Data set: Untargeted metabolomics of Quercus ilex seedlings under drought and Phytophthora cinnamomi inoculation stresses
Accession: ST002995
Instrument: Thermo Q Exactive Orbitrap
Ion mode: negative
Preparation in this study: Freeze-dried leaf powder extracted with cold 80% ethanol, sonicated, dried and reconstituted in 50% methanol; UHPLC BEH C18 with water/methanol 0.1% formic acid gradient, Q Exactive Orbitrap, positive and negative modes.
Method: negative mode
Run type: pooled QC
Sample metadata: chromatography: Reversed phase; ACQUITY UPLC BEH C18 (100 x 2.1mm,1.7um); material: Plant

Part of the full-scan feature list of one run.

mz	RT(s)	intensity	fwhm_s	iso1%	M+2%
621.2375	352	1.7e6	3	25	-
513.1607	352	1.2e6	4	-	-
315.0873	352	1.1e6	9	20	-
651.2268	352	7.5e5	4	-	-
491.0833	352	7.1e5	4	-	-
355.1033	352	6.7e5	2	-	-
255.0874	352	6.6e5	3	-	-
561.0862	352	6.5e5	3	-	-
653.2061	352	6.3e5	4	-	-
429.1380	352	4.6e5	3	-	-
693.2011	353	2.2e6	3	-	-
601.2291	353	1.9e6	5	32	-
499.1798	353	1.8e6	4	27	-
671.2554	353	1.5e6	4	30	-
567.2085	353	1.4e6	3	-	-
597.2190	353	6.7e5	3	-	-
439.0670	353	6.4e5	3	-	-
635.1955	353	6.2e5	2	-	-
347.1134	353	5.9e5	9	-	-
519.1872	353	5.4e5	4	-	-
521.2027	353	5.2e5	4	-	-
130.9440	354	4.1e6	22	-	-
523.1640	354	3.1e6	5	-	-
431.1922	354	2.4e6	7	27	-
461.1067	354	2.1e6	8	24	-
136.9913	354	1.6e6	3	-	-
447.1871	354	1.4e6	3	17	-
489.1626	354	1.3e6	4	-	-
661.1959	354	1.3e6	3	-	-
631.2402	354	1.1e6	3	-	-
515.1745	354	9.8e5	4	-	-
417.1549	354	6.9e5	3	-	-
381.1319	354	5.5e5	6	-	-
517.1557	354	5.4e5	4	-	-
437.0544	354	4.8e5	3	-	-
413.1429	354	3.9e6	4	22	-
443.1324	354	2.8e6	4	20	-
569.2235	354	2.7e6	3	-	-
595.2022	354	1.5e6	4	27	-
461.2393	354	1.2e6	6	26	-
507.1868	354	9.7e5	3	-	-
637.2113	354	9.7e5	3	-	-
549.1976	354	8.3e5	3	-	-
481.2072	354	7.8e5	3	-	-
481.1306	354	7.3e5	4	-	-
465.1153	354	7.0e5	3	-	-
527.2134	354	5.9e5	4	-	-
511.1238	354	5.8e5	6	-	-
565.1434	354	5.7e5	3	-	-
617.2236	354	5.1e5	5	-	-
541.1350	354	4.5e5	3	-	-
131.0712	355	2.5e6	4	-	-
173.0818	355	1.9e6	4	-	-
463.2184	355	1.9e6	4	24	-
561.1956	355	1.5e6	5	31	-
527.2343	355	1.2e6	4	-	-
499.1973	355	1.0e6	6	-	-
359.1347	355	7.2e5	4	-	-
639.2056	355	7.0e5	5	39	-
669.1947	355	6.9e5	3	33	-
595.1695	355	5.2e5	5	-	-
359.1245	355	4.7e5	3	-	-
577.1898	356	4.7e6	4	29	-
545.1794	356	4.7e6	3	30	51
461.1643	356	4.7e6	4	19	-
607.1793	356	4.3e6	3	31	-
611.2554	356	3.3e6	5	30	-
555.2078	356	2.2e6	4	-	-
435.2239	356	1.8e6	7	26	-
539.2342	356	1.7e6	7	31	-
641.1541	356	1.7e6	4	39	-
572.1983	356	1.5e6	3	27	-
607.2216	356	1.1e6	5	-	-
627.1385	356	1.0e6	3	-	-
461.2028	356	9.6e5	4	-	-
555.1703	356	9.1e5	3	-	-
441.1764	356	8.5e5	3	-	-
574.2247	356	7.2e5	4	-	-
467.1196	356	6.6e5	4	-	-
645.1777	356	6.6e5	5	-	-
373.1290	356	6.3e5	3	-	-
613.2131	356	6.0e5	6	28	-
497.1663	356	5.9e5	7	-	-
445.1486	356	5.8e5	5	-	-
621.1827	356	5.0e5	4	-	-
629.1145	357	4.5e6	4	34	8
743.1074	357	1.1e6	3	-	-
547.2390	357	1.0e6	5	30	-
647.2343	357	6.7e5	3	-	-
91.4606	357	6.3e5	7	-	-
674.2566	357	5.5e5	3	-	-
593.2085	358	3.7e6	4	28	-
547.0705	358	2.3e6	4	29	-
697.0803	358	1.6e6	3	21	-
473.1654	358	1.5e6	10	23	-
621.0860	358	1.2e6	4	-	-
501.0652	358	1.2e6	4	-	-
635.0807	358	1.1e6	3	-	-
563.1950	358	1.1e6	4	-	-
597.0884	358	9.3e5	4	-	-
531.0544	358	8.4e5	4	-	-
392.1643	358	7.2e5	4	-	-
633.2556	358	5.6e5	4	-	-
673.2128	358	4.5e5	5	-	-
372.2501	359	2.7e6	3	19	-
567.2084	359	1.7e6	3	26	-
207.0662	359	1.4e6	4	-	-
440.2377	359	1.4e6	3	-	-
431.0616	359	8.1e5	4	-	-
503.2116	359	7.6e5	7	27	-
403.1147	359	7.3e5	3	-	-
165.0555	359	7.2e5	4	-	-
147.0451	359	5.0e5	3	-	-
603.2447	359	3.7e6	4	35	-
597.2763	359	3.2e6	4	26	-
467.1770	359	2.9e6	4	-	-
361.1503	359	2.0e6	5	18	-
625.2137	359	1.7e6	3	28	-
589.2293	359	1.7e6	7	35	-
525.1606	359	7.9e5	3	-	-
649.2497	359	7.3e5	4	-	-
553.2287	359	6.7e5	3	-	-
425.1454	359	4.5e5	3	-	-
521.1849	360	3.9e6	3	22	-
505.1701	360	9.5e5	4	-	-
579.2649	360	8.9e5	4	-	-
471.1662	360	7.4e5	3	-	-
393.1556	360	7.1e5	3	-	-
743.2348	360	6.3e5	3	37	-
455.1346	360	6.1e5	5	-	-
367.1525	360	5.4e5	5	-	-
130.9440	361	4.0e6	8	-	-
445.1691	361	3.4e6	6	20	-
583.1667	361	2.9e6	3	29	-
473.1300	361	2.2e6	4	-	-
533.1274	361	2.1e6	3	30	-
419.1347	361	2.1e6	3	22	-
651.1543	361	8.4e5	4	-	-
537.1611	361	8.3e5	5	32	-
477.1398	361	7.9e5	3	-	-
499.2026	361	7.5e5	5	-	-
429.1531	361	6.2e5	5	-	-
605.1484	361	5.1e5	3	-	-
511.2396	362	4.1e6	6	27	-
579.2276	362	1.4e6	6	24	-
173.0818	362	1.3e6	4	-	-
131.0712	362	1.2e6	4	-	-
417.1402	362	8.7e5	3	-	-
525.2191	362	8.4e5	6	23	-
497.2239	362	7.2e5	5	-	-
471.1870	363	3.3e6	3	24	-
539.1742	363	1.8e6	3	-	-
537.2185	363	1.4e6	4	26	-
465.1188	363	1.3e6	4	-	-
579.1119	363	8.5e5	3	-	-
423.2963	363	7.9e5	4	29	-
503.0963	363	7.8e5	2	-	-
331.1397	363	7.6e5	4	-	-
555.2248	363	7.1e5	5	-	-
409.1291	363	4.6e5	3	-	-
523.2392	364	4.7e6	5	27	5
319.1396	364	4.1e6	3	15	-
431.1922	364	4.0e6	9	20	-
517.1901	364	3.8e6	4	24	-
499.1801	364	3.4e6	8	21	-
563.1939	364	1.1e6	4	-	-
551.2133	364	1.1e6	3	-	-
585.1777	364	7.1e5	9	-	-
569.1620	364	6.5e5	9	-	-
597.2190	364	6.1e5	3	-	-
595.2025	364	5.0e5	4	-	-
423.1507	364	4.9e6	3	19	-
447.1872	364	3.3e6	5	22	-
519.1713	364	3.2e6	4	20	24
547.2391	364	2.7e6	7	-	-
485.1795	364	1.5e6	4	-	-
587.2342	364	1.0e6	3	-	-
587.1591	364	9.4e5	3	-	-
511.1451	364	8.7e5	3	-	-
423.1787	364	8.0e5	4	-	-
355.1032	364	5.8e5	3	-	-
491.2132	364	5.6e5	7	-	-
461.1068	364	5.4e5	5	-	-
445.2080	364	5.3e5	3	-	-
497.2034	364	4.7e5	5	-	-
447.0930	365	4.0e6	4	25	-
696.3640	365	3.9e6	3	50	-
523.2182	365	3.7e6	3	30	-
503.1404	365	2.5e6	3	29	-
662.3898	365	2.4e6	3	37	-
627.4084	365	1.8e6	3	33	-
682.3482	365	1.7e6	3	-	-
635.2533	365	1.7e6	4	32	-
637.2108	365	1.0e6	3	-	-
676.3954	365	7.2e5	3	-	-
515.1754	365	7.1e5	5	-	-
443.1537	365	5.9e5	5	-	-
564.4109	365	4.8e5	3	-	-
214.1448	366	2.1e6	4	-	-
651.0963	366	1.5e6	3	-	-
665.0908	366	1.3e6	3	34	29
727.0917	366	1.3e6	3	46	-
541.1747	366	1.0e6	3	-	-
665.2424	366	7.7e5	4	36	-
565.2500	366	7.0e5	15	-	-
674.2560	366	6.4e5	4	-	-
505.1933	366	5.6e5	4	-	-
429.1763	367	4.8e6	3	22	-
537.2548	367	3.8e6	4	30	-
643.1302	367	1.7e6	3	31	-
635.1956	367	1.6e6	4	-	-
481.1690	367	1.1e6	4	-	-
601.2297	367	6.5e5	4	-	-
627.0988	367	6.2e5	4	-	-
497.1443	367	5.3e5	3	-	-
387.1192	367	4.9e5	6	-	-
521.2027	368	2.0e6	3	30	-
603.2446	368	1.6e6	4	39	-
413.1815	368	1.5e6	3	-	-
649.2502	368	1.4e6	3	31	-
813.2975	368	1.4e6	3	47	-
449.1092	368	1.0e6	4	-	-
615.2268	368	9.1e5	4	-	-
495.2083	368	8.1e5	4	-	-
525.1606	368	7.4e5	3	-	-
597.1802	368	6.0e5	6	-	-
563.1002	368	4.4e5	6	-	-
130.9440	368	4.1e6	3	-	-
445.1690	368	3.3e6	6	22	-
533.1065	368	1.7e6	3	-	-
465.1189	368	1.5e6	3	-	-
567.0808	368	1.4e6	3	-	-
441.1976	368	1.3e6	4	-	-
605.1660	368	1.2e6	4	38	-
423.2965	368	9.4e5	4	-	-
471.1061	368	8.5e5	3	-	-
553.0651	368	5.9e5	3	-	-
553.1923	368	5.4e5	2	-	-
515.0438	368	5.4e5	3	-	-
425.1007	369	2.7e6	3	20	30
487.1011	369	2.6e6	3	-	-
457.1115	369	2.5e6	4	20	-
569.2237	369	2.0e6	4	-	-
403.1145	369	2.0e6	4	25	-
617.2236	369	1.9e6	4	38	-
227.0706	369	1.8e6	4	-	-
157.0868	369	1.5e6	3	-	-
421.2806	369	1.5e6	8	26	-
429.1532	369	1.0e6	4	-	-
452.1197	369	6.5e5	3	-	-
475.2184	369	5.1e5	10	-	-
553.2492	369	4.8e5	4	-	-
609.1225	369	4.6e5	5	-	-
343.1395	370	4.1e6	4	17	-
473.1663	370	3.2e6	5	22	-
469.1929	370	2.3e6	3	17	-
403.1609	370	1.8e6	6	17	-
537.1974	370	1.7e6	4	31	-
461.1452	370	1.6e6	4	26	-
89.0243	370	1.4e6	143	-	-
639.2054	370	1.0e6	3	-	-
563.2342	370	9.6e5	7	28	-
225.0769	370	7.9e5	3	-	-
669.1951	370	7.3e5	3	-	-
411.1273	370	5.4e5	3	-	-
297.1340	370	4.6e5	3	-	-
505.0988	371	4.9e6	3	29	-
487.2159	371	2.9e6	4	23	-
501.1433	371	2.3e6	4	35	-
432.1864	371	1.9e6	3	-	-
379.1973	371	1.2e6	4	-	-
487.1278	371	9.5e5	3	-	-
514.1138	371	9.2e5	3	-	-
473.2020	371	8.9e5	4	-	-
535.1564	371	8.5e5	3	-	-
249.0798	371	8.1e5	3	-	-
507.1871	371	7.7e5	4	-	-
289.1114	371	6.7e5	4	-	-
521.1659	371	6.6e5	7	-	-
261.1340	371	6.1e5	3	-	-
575.2335	371	6.0e5	4	-	-
317.1140	371	5.3e5	5	-	-
203.1288	372	4.7e6	3	10	-
503.1769	372	3.9e6	5	28	-
603.1848	372	2.9e6	3	32	11
547.2007	372	2.2e6	15	27	-
112.9822	372	2.2e6	6	-	-
461.2028	372	1.5e6	5	-	-
541.1845	372	1.4e6	3	-	-
131.9442	372	7.5e5	21	-	-
531.1849	372	7.0e5	10	-	-
397.1501	372	6.7e5	4	-	-
517.1552	372	6.4e5	4	-	-
461.1090	372	6.2e5	4	-	-
457.1716	372	5.5e5	2	-	-
461.0728	372	5.2e5	5	-	-
533.1871	373	2.3e6	3	25	-
601.2128	373	2.2e6	3	30	-
585.2174	373	1.5e6	5	-	-
449.1666	373	1.1e6	3	-	-
433.1137	373	7.7e5	6	-	-
371.1344	373	7.6e5	4	-	-
529.1894	373	7.1e5	5	-	-
511.1637	373	6.8e5	3	-	-
417.1399	373	6.2e5	3	-	-
671.1678	373	5.6e5	4	-	-
613.1196	373	4.5e6	4	32	-
653.2060	373	4.0e6	3	29	-
607.2005	373	2.8e6	4	-	-
485.1276	373	2.7e6	3	-	-
515.0802	373	2.7e6	4	22	-
561.0858	373	2.0e6	3	24	-
545.0701	373	1.3e6	3	-	-
857.3021	373	1.3e6	5	50	15
561.2167	373	1.2e6	5	26	-
629.2449	373	9.0e5	4	25	-
499.1820	373	7.6e5	6	24	-
571.1641	373	7.6e5	5	25	-
575.1904	373	6.9e5	2	-	-
495.1299	373	6.1e5	6	39	-
583.0688	373	4.8e5	3	-	-
191.0349	374	2.9e6	4	-	-
615.2268	374	2.8e6	4	29	-
625.1196	374	1.2e6	3	27	-
501.2337	374	8.1e5	4	-	-
529.2279	374	7.6e5	4	-	-
615.2643	374	6.0e5	5	-	-
599.2119	374	5.8e5	5	-	-
113.1528	374	4.7e5	11	-	-
503.1406	375	4.3e6	3	23	-
597.1822	375	3.7e6	3	34	-
665.1698	375	2.2e6	3	29	-
145.0869	375	1.9e6	6	-	-
387.0906	375	1.3e6	5	-	-
697.1018	375	1.1e6	3	-	-
533.2233	375	9.7e5	5	-	-
635.2317	375	9.2e5	4	-	-
463.1807	375	9.2e5	4	-	-
211.0975	375	7.3e5	4	-	-
771.1776	375	7.1e5	3	-	-
393.1765	375	7.1e5	5	-	-
175.0246	375	6.0e5	6	-	-
743.2338	375	5.6e5	4	-	-
575.1380	375	4.8e5	7	-	-
611.1589	375	4.3e5	3	-	-
347.1708	376	3.8e6	3	-	-
519.1868	376	2.9e6	4	-	-
605.2425	376	1.8e6	4	27	-
515.1759	376	7.3e5	4	-	-
461.1642	376	7.2e5	4	-	-
633.1815	376	7.0e5	4	-	-
587.2513	376	5.5e5	4	-	-
505.2629	376	5.0e5	4	-	-
553.2866	376	4.9e5	2	-	-
391.1608	376	4.7e5	7	-	-
673.2300	376	4.4e5	4	-	-
591.0966	377	4.3e6	4	26	-
501.1961	377	3.0e6	7	22	-
545.0908	377	2.6e6	4	25	-
459.1297	377	1.5e6	3	-	-
365.1813	377	1.4e6	7	17	-
575.0801	377	1.1e6	3	-	-
573.1222	377	1.1e6	3	-	-
621.1068	377	1.0e6	3	-	-
575.1015	377	9.0e5	3	-	-
645.2763	377	8.8e5	4	-	-
439.2910	377	8.7e5	7	25	-
433.1692	377	8.5e5	6	-	-
775.2814	377	8.3e5	3	-	-
509.1658	377	8.0e5	3	-	-
609.0548	377	5.3e5	3	-	-
613.0796	377	4.9e5	3	-	-
623.1937	377	4.5e5	7	-	-
429.1764	378	3.4e6	4	23	-
461.2029	378	2.4e6	4	25	-
204.9463	378	2.2e6	4	-	-
287.1498	378	1.3e6	4	-	-
206.9434	378	1.3e6	4	-	-
491.0831	378	1.2e6	4	-	-
431.1557	378	9.4e5	4	-	-
512.2032	378	9.1e5	3	-	-
575.2701	378	8.7e5	4	-	-
517.1554	378	6.2e5	3	-	-
499.1434	378	6.0e5	5	-	-
417.0826	378	3.0e6	4	22	-
555.2240	378	2.4e6	7	30	-
563.2342	378	1.5e6	4	31	67
517.2285	378	1.2e6	4	-	-
343.1395	378	8.2e5	6	-	-
611.2343	378	8.0e5	2	-	-
601.1539	378	7.1e5	3	-	-
229.1080	378	6.0e5	3	-	-
787.1725	379	4.1e6	4	39	-
617.2448	379	3.6e6	5	31	-
249.0800	379	3.2e6	3	-	-
557.2393	379	3.1e6	6	40	10
509.1846	379	1.5e6	3	-	-
487.1609	379	9.3e5	6	-	-
685.2328	379	8.7e5	4	-	-
263.1287	379	7.1e5	3	-	-
